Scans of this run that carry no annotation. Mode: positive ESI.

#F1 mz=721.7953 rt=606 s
|| Peak m/z || relative abundance ||
|| 123.038 || 13 ||
|| 181.076 || 15 ||
|| 195.096 || 14 ||
|| 226.944 || 22 ||
|| 255.113 || 14 ||
|| 708.185 || 14 ||
|| 708.438 || 19 ||
|| 718.944 || 29 ||
|| 719.188 || 46 ||
|| 719.446 || 34 ||
|| 719.696 || 42 ||
|| 719.951 || 19 ||
|| 720.187 || 14 ||
|| 721.797 || 1000 ||

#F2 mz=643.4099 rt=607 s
|| Peak m/z || relative abundance ||
|| 123.036 || 65 ||
|| 137.051 || 31 ||
|| 181.076 || 41 ||
|| 193.076 || 24 ||
|| 197.071 || 31 ||
|| 200.943 || 48 ||
|| 237.100 || 23 ||
|| 329.141 || 29 ||
|| 627.632 || 25 ||
|| 627.885 || 24 ||
|| 640.419 || 32 ||
|| 641.316 || 42 ||
|| 641.413 || 44 ||
|| 643.411 || 1000 ||

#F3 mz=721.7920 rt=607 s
|| Peak m/z || relative abundance ||
|| 123.036 || 18 ||
|| 137.051 || 12 ||
|| 181.076 || 18 ||
|| 197.068 || 11 ||
|| 209.070 || 11 ||
|| 707.934 || 11 ||
|| 708.444 || 13 ||
|| 718.936 || 13 ||
|| 719.189 || 41 ||
|| 719.443 || 23 ||
|| 719.691 || 11 ||
|| 719.935 || 14 ||
|| 720.048 || 11 ||
|| 721.790 || 1000 ||

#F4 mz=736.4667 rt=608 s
|| Peak m/z || relative abundance ||
|| 123.037 || 28 ||
|| 137.053 || 10 ||
|| 193.075 || 10 ||
|| 197.070 || 11 ||
|| 200.944 || 14 ||
|| 211.083 || 13 ||
|| 226.941 || 41 ||
|| 255.110 || 11 ||
|| 329.148 || 10 ||
|| 403.176 || 11 ||
|| 719.192 || 19 ||
|| 727.192 || 12 ||
|| 733.952 || 10 ||
|| 736.466 || 1000 ||

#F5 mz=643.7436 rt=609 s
|| Peak m/z || relative abundance ||
|| 123.035 || 36 ||
|| 137.051 || 16 ||
|| 181.074 || 16 ||
|| 197.069 || 26 ||
|| 200.944 || 16 ||
|| 209.068 || 16 ||
|| 237.101 || 17 ||
|| 255.108 || 17 ||
|| 341.146 || 16 ||
|| 641.311 || 22 ||
|| 641.417 || 25 ||
|| 641.484 || 16 ||
|| 641.911 || 18 ||
|| 643.743 || 1000 ||

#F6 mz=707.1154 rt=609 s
|| Peak m/z || relative abundance ||
|| 123.036 || 16 ||
|| 181.075 || 8 ||
|| 197.069 || 9 ||
|| 200.944 || 31 ||
|| 209.067 || 12 ||
|| 226.939 || 15 ||
|| 255.109 || 12 ||
|| 387.186 || 13 ||
|| 686.673 || 9 ||
|| 703.423 || 8 ||
|| 704.433 || 9 ||
|| 705.380 || 9 ||
|| 705.429 || 12 ||
|| 707.114 || 1000 ||

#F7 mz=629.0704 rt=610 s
|| Peak m/z || relative abundance ||
|| 123.037 || 31 ||
|| 137.051 || 21 ||
|| 181.076 || 24 ||
|| 183.056 || 15 ||
|| 195.091 || 25 ||
|| 209.068 || 13 ||
|| 251.115 || 12 ||
|| 253.096 || 14 ||
|| 255.109 || 14 ||
|| 295.145 || 12 ||
|| 329.146 || 33 ||
|| 627.385 || 22 ||
|| 627.511 || 58 ||
|| 629.070 || 1000 ||

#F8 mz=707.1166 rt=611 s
|| Peak m/z || relative abundance ||
|| 123.036 || 15 ||
|| 137.052 || 19 ||
|| 181.078 || 15 ||
|| 193.075 || 9 ||
|| 195.092 || 11 ||
|| 197.070 || 13 ||
|| 200.944 || 22 ||
|| 226.942 || 10 ||
|| 369.176 || 9 ||
|| 675.168 || 11 ||
|| 703.543 || 10 ||
|| 704.437 || 10 ||
|| 705.336 || 11 ||
|| 707.116 || 1000 ||

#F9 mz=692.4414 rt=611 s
|| Peak m/z || relative abundance ||
|| 123.036 || 28 ||
|| 158.959 || 16 ||
|| 181.077 || 18 ||
|| 197.071 || 20 ||
|| 226.942 || 22 ||
|| 255.111 || 20 ||
|| 329.141 || 13 ||
|| 385.170 || 13 ||
|| 387.188 || 11 ||
|| 674.913 || 26 ||
|| 675.164 || 22 ||
|| 675.415 || 26 ||
|| 675.664 || 17 ||
|| 692.441 || 1000 ||

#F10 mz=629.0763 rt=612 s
|| Peak m/z || relative abundance ||
|| 123.037 || 30 ||
|| 137.052 || 9 ||
|| 181.079 || 12 ||
|| 193.077 || 10 ||
|| 195.093 || 12 ||
|| 197.074 || 19 ||
|| 209.072 || 12 ||
|| 255.112 || 14 ||
|| 267.115 || 9 ||
|| 311.138 || 9 ||
|| 329.146 || 21 ||
|| 627.397 || 22 ||
|| 627.512 || 42 ||
|| 629.076 || 1000 ||

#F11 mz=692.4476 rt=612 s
|| Peak m/z || relative abundance ||
|| 123.038 || 21 ||
|| 137.053 || 10 ||
|| 181.077 || 17 ||
|| 195.093 || 9 ||
|| 197.075 || 12 ||
|| 209.073 || 8 ||
|| 226.945 || 20 ||
|| 329.148 || 22 ||
|| 387.181 || 8 ||
|| 674.920 || 21 ||
|| 675.174 || 23 ||
|| 675.423 || 21 ||
|| 689.546 || 8 ||
|| 692.448 || 1000 ||

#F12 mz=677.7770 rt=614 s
|| Peak m/z || relative abundance ||
|| 123.038 || 26 ||
|| 137.054 || 19 ||
|| 197.074 || 29 ||
|| 200.948 || 57 ||
|| 209.072 || 23 ||
|| 295.147 || 15 ||
|| 336.917 || 27 ||
|| 664.173 || 31 ||
|| 664.422 || 16 ||
|| 674.918 || 77 ||
|| 675.178 || 82 ||
|| 675.425 || 119 ||
|| 675.676 || 33 ||
|| 677.777 || 1000 ||

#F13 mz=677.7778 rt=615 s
|| Peak m/z || relative abundance ||
|| 123.039 || 14 ||
|| 181.079 || 13 ||
|| 200.947 || 56 ||
|| 329.151 || 10 ||
|| 336.919 || 19 ||
|| 642.157 || 11 ||
|| 664.165 || 13 ||
|| 664.422 || 15 ||
|| 674.927 || 20 ||
|| 675.175 || 29 ||
|| 675.430 || 30 ||
|| 675.678 || 25 ||
|| 675.930 || 15 ||
|| 677.778 || 1000 ||

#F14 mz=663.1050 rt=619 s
|| Peak m/z || relative abundance ||
|| 123.038 || 21 ||
|| 158.960 || 12 ||
|| 181.080 || 11 ||
|| 197.074 || 14 ||
|| 209.074 || 14 ||
|| 211.091 || 16 ||
|| 226.944 || 21 ||
|| 237.103 || 12 ||
|| 255.116 || 14 ||
|| 271.111 || 10 ||
|| 329.151 || 30 ||
|| 642.413 || 11 ||
|| 661.444 || 11 ||
|| 663.104 || 1000 ||

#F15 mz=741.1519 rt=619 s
|| Peak m/z || relative abundance ||
|| 123.039 || 20 ||
|| 181.079 || 14 ||
|| 193.078 || 11 ||
|| 200.946 || 17 ||
|| 226.948 || 14 ||
|| 255.118 || 11 ||
|| 295.143 || 12 ||
|| 722.712 || 15 ||
|| 722.956 || 16 ||
|| 737.495 || 10 ||
|| 738.448 || 20 ||
|| 738.499 || 12 ||
|| 739.469 || 12 ||
|| 741.151 || 1000 ||

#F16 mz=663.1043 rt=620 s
|| Peak m/z || relative abundance ||
|| 123.039 || 28 ||
|| 137.055 || 16 ||
|| 158.959 || 13 ||
|| 181.079 || 17 ||
|| 195.094 || 11 ||
|| 197.073 || 17 ||
|| 209.074 || 12 ||
|| 226.946 || 19 ||
|| 255.116 || 12 ||
|| 293.128 || 11 ||
|| 329.152 || 11 ||
|| 661.327 || 12 ||
|| 661.530 || 11 ||
|| 663.104 || 1000 ||

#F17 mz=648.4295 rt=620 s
|| Peak m/z || relative abundance ||
|| 123.039 || 33 ||
|| 137.054 || 15 ||
|| 209.074 || 13 ||
|| 211.089 || 17 ||
|| 237.104 || 16 ||
|| 255.116 || 18 ||
|| 311.142 || 11 ||
|| 329.150 || 34 ||
|| 585.507 || 24 ||
|| 631.158 || 13 ||
|| 645.458 || 11 ||
|| 645.530 || 25 ||
|| 646.508 || 11 ||
|| 648.429 || 1000 ||

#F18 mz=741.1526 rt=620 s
|| Peak m/z || relative abundance ||
|| 123.039 || 22 ||
|| 137.053 || 10 ||
|| 179.063 || 10 ||
|| 181.080 || 11 ||
|| 193.082 || 11 ||
|| 200.947 || 23 ||
|| 226.947 || 14 ||
|| 255.115 || 12 ||
|| 722.956 || 12 ||
|| 737.494 || 17 ||
|| 737.954 || 12 ||
|| 738.492 || 17 ||
|| 739.478 || 17 ||
|| 741.151 || 1000 ||

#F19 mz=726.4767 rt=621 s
|| Peak m/z || relative abundance ||
|| 123.039 || 35 ||
|| 137.055 || 19 ||
|| 193.080 || 13 ||
|| 197.073 || 17 ||
|| 237.104 || 22 ||
|| 251.120 || 13 ||
|| 253.100 || 14 ||
|| 255.113 || 18 ||
|| 685.432 || 22 ||
|| 711.704 || 15 ||
|| 722.961 || 18 ||
|| 723.215 || 13 ||
|| 723.459 || 27 ||
|| 726.477 || 1000 ||

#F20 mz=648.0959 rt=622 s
|| Peak m/z || relative abundance ||
|| 123.039 || 20 ||
|| 137.056 || 9 ||
|| 181.079 || 12 ||
|| 193.082 || 10 ||
|| 195.094 || 10 ||
|| 197.076 || 9 ||
|| 223.092 || 9 ||
|| 237.104 || 13 ||
|| 255.115 || 13 ||
|| 329.151 || 20 ||
|| 631.156 || 10 ||
|| 645.428 || 10 ||
|| 645.528 || 19 ||
|| 648.094 || 1000 ||

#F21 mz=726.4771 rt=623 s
|| Peak m/z || relative abundance ||
|| 123.039 || 19 ||
|| 181.080 || 9 ||
|| 193.080 || 11 ||
|| 195.096 || 11 ||
|| 197.076 || 10 ||
|| 237.103 || 20 ||
|| 251.122 || 11 ||
|| 255.116 || 15 ||
|| 685.428 || 19 ||
|| 689.688 || 9 ||
|| 711.697 || 13 ||
|| 711.952 || 14 ||
|| 723.469 || 14 ||
|| 726.477 || 1000 ||

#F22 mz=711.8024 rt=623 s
|| Peak m/z || relative abundance ||
|| 123.039 || 17 ||
|| 137.055 || 9 ||
|| 181.081 || 11 ||
|| 195.096 || 14 ||
|| 197.074 || 15 ||
|| 200.948 || 22 ||
|| 209.073 || 9 ||
|| 211.090 || 9 ||
|| 221.110 || 9 ||
|| 237.105 || 18 ||
|| 253.101 || 9 ||
|| 329.150 || 9 ||
|| 708.451 || 10 ||
|| 711.802 || 1000 ||

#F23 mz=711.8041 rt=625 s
|| Peak m/z || relative abundance ||
|| 123.039 || 13 ||
|| 181.081 || 14 ||
|| 197.074 || 11 ||
|| 200.947 || 19 ||
|| 209.074 || 11 ||
|| 211.092 || 9 ||
|| 226.948 || 9 ||
|| 237.107 || 15 ||
|| 295.148 || 8 ||
|| 329.150 || 8 ||
|| 351.174 || 11 ||
|| 678.436 || 9 ||
|| 678.682 || 11 ||
|| 711.803 || 1000 ||

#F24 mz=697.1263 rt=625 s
|| Peak m/z || relative abundance ||
|| 123.039 || 21 ||
|| 137.054 || 13 ||
|| 158.960 || 13 ||
|| 193.079 || 15 ||
|| 226.947 || 20 ||
|| 237.106 || 15 ||
|| 648.424 || 18 ||
|| 648.763 || 22 ||
|| 678.436 || 29 ||
|| 678.681 || 46 ||
|| 678.934 || 25 ||
|| 679.180 || 17 ||
|| 679.435 || 15 ||
|| 697.128 || 1000 ||

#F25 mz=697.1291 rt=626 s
|| Peak m/z || relative abundance ||
|| 123.039 || 28 ||
|| 137.054 || 22 ||
|| 158.959 || 11 ||
|| 181.080 || 12 ||
|| 193.081 || 16 ||
|| 197.074 || 13 ||
|| 209.073 || 13 ||
|| 226.947 || 16 ||
|| 648.432 || 12 ||
|| 678.436 || 24 ||
|| 678.687 || 24 ||
|| 678.936 || 15 ||
|| 679.192 || 13 ||
|| 697.128 || 1000 ||

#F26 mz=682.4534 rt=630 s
|| Peak m/z || relative abundance ||
|| 123.040 || 32 ||
|| 193.080 || 17 ||
|| 195.095 || 15 ||
|| 197.074 || 22 ||
|| 209.074 || 16 ||
|| 211.093 || 18 ||
|| 226.948 || 14 ||
|| 237.104 || 24 ||
|| 667.436 || 15 ||
|| 667.681 || 18 ||
|| 679.442 || 29 ||
|| 680.457 || 21 ||
|| 680.948 || 24 ||
|| 682.453 || 1000 ||

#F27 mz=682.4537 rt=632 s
|| Peak m/z || relative abundance ||
|| 123.039 || 34 ||
|| 137.055 || 13 ||
|| 181.080 || 18 ||
|| 193.079 || 13 ||
|| 197.075 || 13 ||
|| 211.089 || 12 ||
|| 223.088 || 16 ||
|| 325.157 || 13 ||
|| 678.938 || 18 ||
|| 679.190 || 18 ||
|| 679.445 || 21 ||
|| 680.455 || 16 ||
|| 680.945 || 24 ||
|| 682.453 || 1000 ||

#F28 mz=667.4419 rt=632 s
|| Peak m/z || relative abundance ||
|| 123.039 || 25 ||
|| 137.055 || 15 ||
|| 158.961 || 17 ||
|| 179.064 || 9 ||
|| 181.081 || 21 ||
|| 193.079 || 10 ||
|| 195.095 || 13 ||
|| 197.076 || 16 ||
|| 209.077 || 11 ||
|| 226.948 || 23 ||
|| 237.105 || 10 ||
|| 329.152 || 10 ||
|| 665.423 || 12 ||
|| 667.443 || 1000 ||

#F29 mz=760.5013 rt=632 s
|| Peak m/z || relative abundance ||
|| 123.042 || 16 ||
|| 195.095 || 19 ||
|| 197.076 || 14 ||
|| 211.089 || 13 ||
|| 216.917 || 11 ||
|| 226.944 || 13 ||
|| 253.140 || 12 ||
|| 255.118 || 13 ||
|| 757.502 || 21 ||
|| 757.589 || 13 ||
|| 757.993 || 13 ||
|| 758.351 || 15 ||
|| 758.605 || 11 ||
|| 760.501 || 1000 ||

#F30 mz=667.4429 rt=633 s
|| Peak m/z || relative abundance ||
|| 123.039 || 21 ||
|| 137.055 || 10 ||
|| 158.960 || 10 ||
|| 181.082 || 15 ||
|| 193.082 || 10 ||
|| 195.095 || 17 ||
|| 226.949 || 16 ||
|| 237.105 || 10 ||
|| 253.100 || 9 ||
|| 255.117 || 9 ||
|| 309.128 || 8 ||
|| 323.139 || 9 ||
|| 665.333 || 9 ||
|| 667.443 || 1000 ||

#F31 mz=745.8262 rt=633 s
|| Peak m/z || relative abundance ||
|| 123.040 || 13 ||
|| 137.055 || 14 ||
|| 181.081 || 10 ||
|| 197.075 || 17 ||
|| 200.949 || 27 ||
|| 226.948 || 22 ||
|| 237.107 || 16 ||
|| 311.143 || 14 ||
|| 329.152 || 12 ||
|| 726.462 || 10 ||
|| 742.604 || 12 ||
|| 743.395 || 10 ||
|| 743.603 || 17 ||
|| 745.825 || 1000 ||

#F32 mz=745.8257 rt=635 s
|| Peak m/z || relative abundance ||
|| 123.039 || 24 ||
|| 137.054 || 17 ||
|| 181.079 || 16 ||
|| 197.076 || 12 ||
|| 200.949 || 38 ||
|| 223.090 || 15 ||
|| 255.117 || 15 ||
|| 336.923 || 15 ||
|| 385.177 || 12 ||
|| 742.469 || 14 ||
|| 742.619 || 14 ||
|| 743.369 || 12 ||
|| 743.581 || 25 ||
|| 745.827 || 1000 ||

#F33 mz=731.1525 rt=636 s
|| Peak m/z || relative abundance ||
|| 123.040 || 23 ||
|| 181.079 || 15 ||
|| 209.074 || 16 ||
|| 715.203 || 19 ||
|| 727.499 || 12 ||
|| 727.612 || 14 ||
|| 727.996 || 14 ||
|| 728.476 || 17 ||
|| 728.602 || 16 ||
|| 728.734 || 14 ||
|| 728.982 || 20 ||
|| 729.382 || 14 ||
|| 729.594 || 21 ||
|| 731.151 || 1000 ||

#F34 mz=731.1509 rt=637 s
|| Peak m/z || relative abundance ||
|| 123.039 || 16 ||
|| 197.074 || 13 ||
|| 226.947 || 16 ||
|| 237.105 || 17 ||
|| 329.154 || 12 ||
|| 727.601 || 16 ||
|| 727.989 || 12 ||
|| 728.480 || 17 ||
|| 728.732 || 12 ||
|| 728.986 || 24 ||
|| 729.229 || 15 ||
|| 729.379 || 12 ||
|| 729.585 || 20 ||
|| 731.152 || 1000 ||

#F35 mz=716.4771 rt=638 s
|| Peak m/z || relative abundance ||
|| 123.038 || 22 ||
|| 137.054 || 17 ||
|| 181.081 || 12 ||
|| 193.080 || 12 ||
|| 197.075 || 19 ||
|| 226.947 || 14 ||
|| 237.106 || 13 ||
|| 255.116 || 22 ||
|| 329.153 || 13 ||
|| 667.781 || 20 ||
|| 668.113 || 14 ||
|| 713.597 || 17 ||
|| 714.958 || 14 ||
|| 716.477 || 1000 ||

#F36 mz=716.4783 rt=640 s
|| Peak m/z || relative abundance ||
|| 123.040 || 16 ||
|| 137.055 || 15 ||
|| 181.082 || 11 ||
|| 183.060 || 11 ||
|| 195.096 || 15 ||
|| 197.076 || 16 ||
|| 211.090 || 13 ||
|| 226.948 || 13 ||
|| 255.115 || 16 ||
|| 329.152 || 19 ||
|| 713.351 || 13 ||
|| 713.591 || 20 ||
|| 714.601 || 12 ||
|| 716.478 || 1000 ||

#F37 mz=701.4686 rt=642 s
|| Peak m/z || relative abundance ||
|| 123.040 || 35 ||
|| 137.055 || 38 ||
|| 158.962 || 28 ||
|| 226.949 || 116 ||
|| 251.125 || 34 ||
|| 255.118 || 32 ||
|| 329.154 || 30 ||
|| 682.445 || 34 ||
|| 698.475 || 31 ||
|| 698.634 || 41 ||
|| 699.473 || 39 ||
|| 699.588 || 40 ||
|| 699.968 || 30 ||
|| 701.468 || 1000 ||

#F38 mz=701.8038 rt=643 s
|| Peak m/z || relative abundance ||
|| 123.040 || 34 ||
|| 137.056 || 18 ||
|| 158.961 || 19 ||
|| 181.081 || 18 ||
|| 195.095 || 17 ||
|| 226.950 || 57 ||
|| 237.109 || 17 ||
|| 329.152 || 24 ||
|| 682.445 || 19 ||
|| 698.633 || 26 ||
|| 698.963 || 21 ||
|| 699.476 || 26 ||
|| 699.582 || 39 ||
|| 701.803 || 1000 ||

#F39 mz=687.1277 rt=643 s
|| Peak m/z || relative abundance ||
|| 123.041 || 50 ||
|| 137.055 || 22 ||
|| 181.081 || 27 ||
|| 195.097 || 29 ||
|| 197.075 || 35 ||
|| 237.109 || 24 ||
|| 255.119 || 27 ||
|| 671.184 || 31 ||
|| 671.432 || 26 ||
|| 685.349 || 37 ||
|| 685.430 || 70 ||
|| 685.561 || 30 ||
|| 685.605 || 27 ||
|| 687.129 || 1000 ||

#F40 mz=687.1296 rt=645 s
|| Peak m/z || relative abundance ||
|| 123.040 || 21 ||
|| 137.055 || 16 ||
|| 181.080 || 17 ||
|| 193.082 || 16 ||
|| 197.076 || 22 ||
|| 237.107 || 16 ||
|| 255.115 || 14 ||
|| 329.154 || 18 ||
|| 627.559 || 14 ||
|| 671.188 || 15 ||
|| 685.356 || 17 ||
|| 685.428 || 40 ||
|| 685.564 || 22 ||
|| 687.129 || 1000 ||

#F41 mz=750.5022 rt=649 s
|| Peak m/z || relative abundance ||
|| 123.040 || 20 ||
|| 137.056 || 14 ||
|| 181.082 || 13 ||
|| 193.079 || 12 ||
|| 195.096 || 15 ||
|| 197.074 || 13 ||
|| 237.106 || 10 ||
|| 255.116 || 13 ||
|| 329.152 || 16 ||
|| 701.804 || 10 ||
|| 702.136 || 13 ||
|| 742.185 || 12 ||
|| 748.753 || 11 ||
|| 750.501 || 1000 ||

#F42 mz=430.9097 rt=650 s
|| Peak m/z || relative abundance ||
|| 90.976 || 749 ||
|| 123.040 || 612 ||
|| 137.056 || 119 ||
|| 158.962 || 1000 ||
|| 181.079 || 145 ||
|| 193.079 || 131 ||
|| 197.075 || 147 ||
|| 209.075 || 390 ||
|| 223.090 || 147 ||
|| 226.947 || 315 ||
|| 251.082 || 105 ||
|| 255.115 || 178 ||
|| 267.120 || 110 ||
|| 429.317 || 153 ||

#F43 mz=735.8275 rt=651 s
|| Peak m/z || relative abundance ||
|| 123.040 || 28 ||
|| 137.053 || 11 ||
|| 181.082 || 14 ||
|| 197.075 || 21 ||
|| 200.950 || 11 ||
|| 221.111 || 11 ||
|| 226.948 || 20 ||
|| 237.106 || 11 ||
|| 255.115 || 17 ||
|| 686.794 || 16 ||
|| 687.128 || 33 ||
|| 687.463 || 17 ||
|| 718.716 || 15 ||
|| 735.827 || 1000 ||

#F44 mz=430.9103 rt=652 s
|| Peak m/z || relative abundance ||
|| 90.976 || 594 ||
|| 123.041 || 297 ||
|| 137.055 || 171 ||
|| 158.962 || 1000 ||
|| 181.082 || 103 ||
|| 195.098 || 124 ||
|| 197.075 || 221 ||
|| 221.112 || 108 ||
|| 223.089 || 98 ||
|| 226.948 || 257 ||
|| 255.115 || 159 ||
|| 295.112 || 96 ||
|| 429.281 || 128 ||
|| 429.324 || 108 ||

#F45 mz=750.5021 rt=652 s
|| Peak m/z || relative abundance ||
|| 123.041 || 15 ||
|| 137.055 || 27 ||
|| 195.096 || 12 ||
|| 209.074 || 13 ||
|| 211.091 || 20 ||
|| 226.950 || 17 ||
|| 237.106 || 21 ||
|| 255.118 || 22 ||
|| 329.154 || 21 ||
|| 387.197 || 19 ||
|| 747.342 || 14 ||
|| 748.476 || 17 ||
|| 748.975 || 14 ||
|| 750.501 || 1000 ||

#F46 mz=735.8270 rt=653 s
|| Peak m/z || relative abundance ||
|| 123.040 || 25 ||
|| 158.963 || 12 ||
|| 179.066 || 11 ||
|| 181.079 || 14 ||
|| 193.079 || 15 ||
|| 195.094 || 13 ||
|| 197.075 || 11 ||
|| 226.947 || 22 ||
|| 237.106 || 10 ||
|| 251.124 || 10 ||
|| 267.117 || 12 ||
|| 687.128 || 16 ||
|| 733.461 || 11 ||
|| 735.827 || 1000 ||

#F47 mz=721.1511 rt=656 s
|| Peak m/z || relative abundance ||
|| 123.039 || 33 ||
|| 158.961 || 13 ||
|| 177.085 || 16 ||
|| 181.081 || 16 ||
|| 195.096 || 11 ||
|| 197.076 || 20 ||
|| 226.948 || 26 ||
|| 255.114 || 15 ||
|| 295.148 || 11 ||
|| 329.156 || 13 ||
|| 685.432 || 28 ||
|| 718.719 || 18 ||
|| 719.219 || 12 ||
|| 721.152 || 1000 ||

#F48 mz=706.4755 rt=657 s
|| Peak m/z || relative abundance ||
|| 123.040 || 25 ||
|| 137.056 || 22 ||
|| 179.103 || 15 ||
|| 181.080 || 19 ||
|| 193.082 || 17 ||
|| 195.094 || 16 ||
|| 197.077 || 19 ||
|| 209.075 || 19 ||
|| 226.949 || 56 ||
|| 237.107 || 17 ||
|| 329.151 || 31 ||
|| 686.799 || 14 ||
|| 687.135 || 20 ||
|| 706.476 || 1000 ||

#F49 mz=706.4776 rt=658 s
|| Peak m/z || relative abundance ||
|| 123.040 || 22 ||
|| 158.962 || 10 ||
|| 181.082 || 14 ||
|| 195.097 || 9 ||
|| 197.076 || 13 ||
|| 200.949 || 12 ||
|| 211.092 || 12 ||
|| 226.948 || 24 ||
|| 237.108 || 10 ||
|| 255.118 || 11 ||
|| 325.161 || 9 ||
|| 329.154 || 11 ||
|| 685.950 || 9 ||
|| 706.477 || 1000 ||

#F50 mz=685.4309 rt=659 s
|| Peak m/z || relative abundance ||
|| 123.040 || 6 ||
|| 685.431 || 1000 ||

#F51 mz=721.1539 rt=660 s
|| Peak m/z || relative abundance ||
|| 685.432 || 1000 ||
|| 686.434 || 57 ||
|| 721.153 || 924 ||

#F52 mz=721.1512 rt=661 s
|| Peak m/z || relative abundance ||
|| 123.040 || 48 ||
|| 137.055 || 32 ||
|| 181.083 || 29 ||
|| 237.106 || 29 ||
|| 255.117 || 31 ||
|| 329.152 || 35 ||
|| 685.432 || 712 ||
|| 686.434 || 38 ||
|| 721.153 || 1000 ||

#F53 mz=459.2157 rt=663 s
|| Peak m/z || relative abundance ||
|| 121.062 || 223 ||
|| 123.040 || 1000 ||
|| 137.056 || 456 ||
|| 165.049 || 180 ||
|| 181.082 || 405 ||
|| 183.061 || 386 ||
|| 193.083 || 269 ||
|| 197.077 || 516 ||
|| 209.078 || 197 ||
|| 251.120 || 194 ||
|| 255.116 || 551 ||
|| 269.132 || 219 ||
|| 325.156 || 208 ||
|| 457.232 || 251 ||

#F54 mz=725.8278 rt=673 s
|| Peak m/z || relative abundance ||
|| 123.039 || 24 ||
|| 137.056 || 18 ||
|| 179.066 || 10 ||
|| 181.082 || 15 ||
|| 193.082 || 14 ||
|| 197.074 || 14 ||
|| 237.108 || 16 ||
|| 255.118 || 11 ||
|| 685.435 || 74 ||
|| 686.437 || 40 ||
|| 722.223 || 12 ||
|| 722.471 || 10 ||
|| 722.719 || 15 ||
|| 725.827 || 1000 ||

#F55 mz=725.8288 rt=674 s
|| Peak m/z || relative abundance ||
|| 123.041 || 25 ||
|| 181.079 || 10 ||
|| 193.081 || 10 ||
|| 197.076 || 8 ||
|| 209.079 || 8 ||
|| 211.092 || 8 ||
|| 237.111 || 9 ||
|| 255.118 || 12 ||
|| 309.167 || 8 ||
|| 685.433 || 66 ||
|| 686.438 || 36 ||
|| 711.215 || 10 ||
|| 723.482 || 8 ||
|| 725.827 || 1000 ||

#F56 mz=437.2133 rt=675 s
|| Peak m/z || relative abundance ||
|| 121.059 || 401 ||
|| 123.041 || 940 ||
|| 163.071 || 383 ||
|| 179.066 || 445 ||
|| 193.082 || 1000 ||
|| 195.095 || 402 ||
|| 197.077 || 399 ||
|| 209.077 || 596 ||
|| 223.094 || 340 ||
|| 237.111 || 381 ||
|| 307.153 || 573 ||
|| 435.202 || 637 ||
|| 435.265 || 523 ||
|| 435.304 || 431 ||

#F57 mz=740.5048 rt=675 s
|| Peak m/z || relative abundance ||
|| 123.041 || 30 ||
|| 137.057 || 32 ||
|| 181.082 || 23 ||
|| 197.077 || 25 ||
|| 209.078 || 21 ||
|| 226.949 || 27 ||
|| 237.109 || 33 ||
|| 251.123 || 20 ||
|| 255.119 || 24 ||
|| 267.120 || 20 ||
|| 736.990 || 25 ||
|| 737.496 || 56 ||
|| 738.511 || 24 ||
|| 740.503 || 1000 ||

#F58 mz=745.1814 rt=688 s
|| Peak m/z || relative abundance ||
|| 123.041 || 23 ||
|| 137.057 || 27 ||
|| 181.083 || 25 ||
|| 195.100 || 17 ||
|| 209.078 || 17 ||
|| 226.951 || 20 ||
|| 237.108 || 24 ||
|| 255.118 || 22 ||
|| 329.155 || 22 ||
|| 369.188 || 17 ||
|| 725.731 || 17 ||
|| 743.366 || 22 ||
|| 743.489 || 18 ||
|| 745.177 || 1000 ||

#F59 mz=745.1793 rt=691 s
|| Peak m/z || relative abundance ||
|| 123.041 || 24 ||
|| 137.059 || 11 ||
|| 181.082 || 17 ||
|| 195.100 || 11 ||
|| 197.077 || 15 ||
|| 209.078 || 12 ||
|| 255.120 || 16 ||
|| 329.155 || 11 ||
|| 385.182 || 9 ||
|| 387.200 || 11 ||
|| 742.668 || 9 ||
|| 743.499 || 10 ||
|| 743.662 || 12 ||
|| 745.178 || 1000 ||

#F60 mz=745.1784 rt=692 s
|| Peak m/z || relative abundance ||
|| 123.041 || 21 ||
|| 137.056 || 16 ||
|| 181.083 || 16 ||
|| 195.100 || 10 ||
|| 197.077 || 10 ||
|| 209.075 || 11 ||
|| 237.110 || 11 ||
|| 255.120 || 13 ||
|| 381.187 || 10 ||
|| 385.180 || 10 ||
|| 387.199 || 10 ||
|| 443.229 || 10 ||
|| 743.614 || 10 ||
|| 745.177 || 1000 ||

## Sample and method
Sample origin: Mus musculus
Acquired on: maXis
Preparation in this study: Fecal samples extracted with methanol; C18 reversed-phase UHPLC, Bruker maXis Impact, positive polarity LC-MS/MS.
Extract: methanol
Method: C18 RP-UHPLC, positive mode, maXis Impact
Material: feces
Title: SEED Mouse Fecal
Tags: mouse, fecal, SEED
Accession: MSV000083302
